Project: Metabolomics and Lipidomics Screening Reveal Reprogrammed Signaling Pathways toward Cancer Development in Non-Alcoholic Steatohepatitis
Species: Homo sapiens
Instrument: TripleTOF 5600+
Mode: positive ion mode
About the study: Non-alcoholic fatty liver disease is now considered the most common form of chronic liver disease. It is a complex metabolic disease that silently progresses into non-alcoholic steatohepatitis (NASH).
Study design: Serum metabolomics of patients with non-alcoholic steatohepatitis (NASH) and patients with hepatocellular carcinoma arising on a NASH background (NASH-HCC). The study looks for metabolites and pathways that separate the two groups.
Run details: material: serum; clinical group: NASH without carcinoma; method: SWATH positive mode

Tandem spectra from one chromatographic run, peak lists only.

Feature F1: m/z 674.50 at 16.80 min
429.0909 7
465.3061 8
582.2970 6
610.1425 11
614.1743 11
615.1918 8
616.1780 100
617.1798 43
618.1928 9
638.1590 7
654.1371 34
655.1323 14
655.3082 8
657.3482 6
657.4053 5
659.3102 16
663.2595 5
672.1437 8

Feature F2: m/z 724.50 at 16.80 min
184.0735 57
227.2005 40
610.1526 36
611.1444 41
616.1781 65
655.1378 100
673.1561 48
701.1423 93
701.3979 47
701.5615 38
702.1555 43
703.1610 36
705.3899 37
710.4221 72
716.4011 35
717.3245 44
719.4802 58
722.4406 42

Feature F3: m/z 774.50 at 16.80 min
184.0724 43
616.1790 11
737.4418 6
757.3848 7
758.2136 10
758.5675 100
759.2173 8
759.3960 7
759.5715 53
760.2228 6
760.5822 31
761.5770 10
762.5697 5
765.4625 7
766.4048 5
768.4700 5
769.4240 7
770.4811 6

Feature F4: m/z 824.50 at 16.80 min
184.0715 31
616.1789 55
617.1685 29
801.5336 34
804.2877 26
804.5400 28
805.4237 27
806.5448 37
807.5751 26
808.5685 53
809.2447 28
810.5991 30
811.4743 43
811.6155 53
812.6570 24
816.4635 38
820.5106 59
822.5417 100

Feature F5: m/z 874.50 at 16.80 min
461.2698 42
478.2908 28
554.2112 31
558.2878 35
559.3007 31
566.3152 30
616.1750 100
658.4525 35
851.4710 35
853.4248 50
855.5362 25
858.3495 25
860.4196 30
861.4981 33
862.4257 34
867.5801 34
872.3994 27
872.5638 32

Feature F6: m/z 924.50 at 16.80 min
554.2112 44
558.2939 37
582.2931 27
616.1771 100
617.1689 26
694.3755 39
706.3605 32
905.4927 33
906.2562 23
906.4141 47
907.4725 27
908.2732 26
910.2415 23
913.8459 28
915.4847 22
916.6394 26
917.5333 24
920.4205 34

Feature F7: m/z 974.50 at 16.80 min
554.2023 50
558.3060 100
566.3195 45
616.1909 67
617.1963 42
618.4417 42
654.1371 40
692.3871 44
824.2535 42
952.2880 59
956.1689 59
957.5023 46
960.1463 63
960.3799 70
962.3921 43
963.3815 74
964.3754 52
967.3978 79

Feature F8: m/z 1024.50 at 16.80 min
558.2983 100
582.2882 90
616.1771 99
617.1804 47
1000.6094 46
1003.3826 80
1004.3952 62
1005.5432 41
1006.4431 51
1009.2631 41
1010.0349 51
1010.2981 54
1010.5445 41
1012.4465 77
1014.9068 57
1015.5724 57
1021.9654 52
1022.6241 83

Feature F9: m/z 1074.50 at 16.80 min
554.1970 35
558.2804 66
583.3053 44
616.1848 100
617.1785 39
1031.1169 50
1050.5031 34
1051.3658 37
1051.8258 39
1052.2655 68
1053.4003 60
1054.5953 51
1056.5879 51
1062.3999 74
1063.6594 79
1064.4955 43
1067.5243 34
1069.4683 45

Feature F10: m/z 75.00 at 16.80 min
53.0043 10
53.0385 2
55.0501 5
56.0493 5
58.0661 5
59.0494 100
60.0495 11
60.0847 3
61.0353 12
65.0384 7
69.0445 19
70.0663 8
72.0821 3

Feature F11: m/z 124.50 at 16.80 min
58.0651 73
59.0476 31
59.0712 18
65.0394 14
72.0804 7
73.0656 11
77.0402 8
80.0526 6
89.0606 7
92.0493 6
93.0590 11
108.0765 9
109.0096 7
116.0747 6
118.0853 100
119.0907 7
121.0273 16
122.0929 8

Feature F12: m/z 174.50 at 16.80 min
77.0391 18
89.0612 17
105.0717 17
107.0501 23
115.0549 20
117.0679 23
130.0647 18
133.0639 31
135.0417 33
135.1014 26
141.0520 17
149.0250 62
158.0986 26
158.1546 100
162.1156 21
163.0394 24
170.0973 20
171.1506 24

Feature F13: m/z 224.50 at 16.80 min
73.0645 18
77.0379 36
81.0686 18
91.0536 38
93.0685 40
105.0703 18
119.0475 21
129.0685 24
149.0238 100
165.0553 22
203.1452 24
205.1562 68
206.1633 21
207.1720 24
209.1501 19
217.1047 21
219.1772 21
220.1858 20

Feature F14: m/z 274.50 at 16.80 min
57.0703 3
121.0286 4
149.0228 100
150.0267 10
158.1885 3
167.1438 2
201.0440 5
205.0892 8
209.1473 3
242.1935 2
251.1622 4
252.2661 3
256.3009 10
264.2695 2
267.1892 2
270.3156 28
271.3176 5

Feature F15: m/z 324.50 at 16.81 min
91.0553 18
112.8959 20
149.0600 43
269.2023 17
275.2025 28
282.2798 100
283.2823 23
285.2046 34
302.2827 24
304.2980 74
305.2973 18
307.2475 19
310.2290 22
312.3158 24
314.3404 41
317.1323 20
320.2950 50
321.1299 24

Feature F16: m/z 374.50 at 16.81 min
59.0492 10
85.0287 16
115.1135 6
117.0915 6
119.0517 9
149.0233 21
173.1545 14
206.1543 11
237.1136 7
355.0809 7
357.2724 11
365.1683 7
365.2893 50
366.2995 6
367.1952 10
369.2778 17
371.2415 9
372.3105 100

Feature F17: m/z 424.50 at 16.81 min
319.2440 9
337.2520 11
357.2779 30
358.2863 10
369.2792 100
370.2783 34
375.2938 9
387.2879 70
388.2925 24
389.2905 12
403.2466 41
404.2485 16
405.2984 20
406.3154 9
408.2849 10
409.2656 11
413.2751 8
419.2107 15

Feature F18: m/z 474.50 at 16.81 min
147.0660 7
184.0741 36
306.2835 8
337.2746 100
338.2770 21
341.0168 17
342.0286 7
369.1282 7
429.0877 12
437.3150 7
445.1183 19
446.1263 7
457.2318 9
460.2836 49
461.2719 54
462.2708 16
463.2654 9
464.3094 11

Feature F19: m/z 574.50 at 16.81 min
184.0717 21
464.2835 7
499.2206 23
500.2252 7
523.2214 11
551.3061 7
554.1995 11
555.1908 13
558.2945 100
559.2976 43
560.2891 16
561.3076 11
564.2513 30
565.2541 15
566.3223 13
567.3111 14
568.3342 34
569.3384 19

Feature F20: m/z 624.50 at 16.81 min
355.0754 9
356.0724 3
557.1659 12
558.1650 3
601.2841 4
602.2139 3
603.3081 3
606.2977 4
607.2973 3
610.1872 18
611.1837 9
612.1845 6
614.1855 9
615.4006 3
616.1791 100
617.1808 46
618.1821 12
619.1799 4

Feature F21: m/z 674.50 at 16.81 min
341.0244 5
429.0893 6
465.3037 6
610.1399 12
614.1814 8
615.1678 6
616.1779 100
617.1829 45
618.1874 8
638.1548 10
652.1306 5
652.3669 7
654.1351 40
655.1389 8
656.1519 5
659.2581 6
661.3088 7
672.1483 10

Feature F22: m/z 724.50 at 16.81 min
184.0728 47
227.2009 21
554.1957 23
558.2865 32
582.3060 23
611.1441 24
616.1751 79
617.1640 23
654.1452 31
655.1396 100
700.1591 21
701.1456 61
701.3746 20
701.5589 60
703.3723 21
710.4157 23
713.3680 24
722.4566 23

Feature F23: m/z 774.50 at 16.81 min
184.0723 47
554.2061 6
558.2989 5
616.1715 14
617.1761 7
737.4510 9
751.4075 6
753.4522 7
758.2211 15
758.5671 100
759.2100 6
759.5673 48
760.2172 7
760.4579 5
760.5812 35
761.5784 13
762.5850 5
763.4915 5

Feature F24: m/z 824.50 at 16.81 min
554.2083 52
555.2169 36
558.3037 50
602.2033 48
616.1766 67
805.4062 39
807.2501 40
808.0127 37
808.5734 89
810.5963 73
811.5242 44
812.3682 46
812.5196 35
817.4949 53
818.4542 37
820.5236 80
821.5024 42
822.5375 100

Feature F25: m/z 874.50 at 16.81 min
461.2663 41
554.1902 25
558.3010 29
616.1729 100
617.1733 17
850.5888 19
852.3378 19
854.5128 24
858.4786 25
861.2814 19
861.5187 23
862.2820 25
863.5033 22
865.4807 27
866.4901 23
867.5634 23
872.5305 24
874.5029 19

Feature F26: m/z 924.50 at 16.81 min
468.5706 31
554.2164 38
558.2935 47
583.3045 24
606.3120 24
616.1790 100
617.1808 35
655.1204 26
904.1122 36
904.4080 30
906.2876 24
907.2753 33
907.4554 29
910.2552 23
913.3396 38
915.2399 24
915.4811 34
921.5147 26

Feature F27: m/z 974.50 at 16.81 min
542.3139 40
554.2127 43
558.2900 100
559.2924 51
616.1776 49
617.1697 41
676.4161 36
826.2510 36
955.5551 66
964.3242 43
965.3760 62
966.3915 51
966.5021 72
970.0146 35
970.4105 35
971.3004 67
972.3974 65
972.5743 47

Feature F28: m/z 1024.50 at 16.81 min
416.2197 34
526.2889 25
554.1987 25
555.2070 26
558.2958 68
616.1755 100
617.1730 38
1001.4539 33
1001.9500 38
1002.4865 27
1003.3676 57
1004.6353 25
1007.5771 38
1009.3682 47
1011.5165 44
1012.5281 38
1020.5599 38
1022.5776 27

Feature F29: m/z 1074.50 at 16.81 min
542.3209 36
554.1995 74
558.2989 71
616.1746 100
617.1760 41
1050.6261 39
1052.3424 56
1055.5375 61
1058.3303 39
1058.5062 48
1059.4556 31
1059.6447 33
1062.6461 52
1063.5465 39
1064.5232 50
1067.7971 33
1069.4740 61
1071.6584 31

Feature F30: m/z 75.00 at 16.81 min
51.0207 2
53.0004 8
53.0378 12
57.0314 4
57.0631 2
59.0498 100
60.0509 4
60.0812 6
61.0342 6
69.0445 18
70.0635 7
72.0810 2
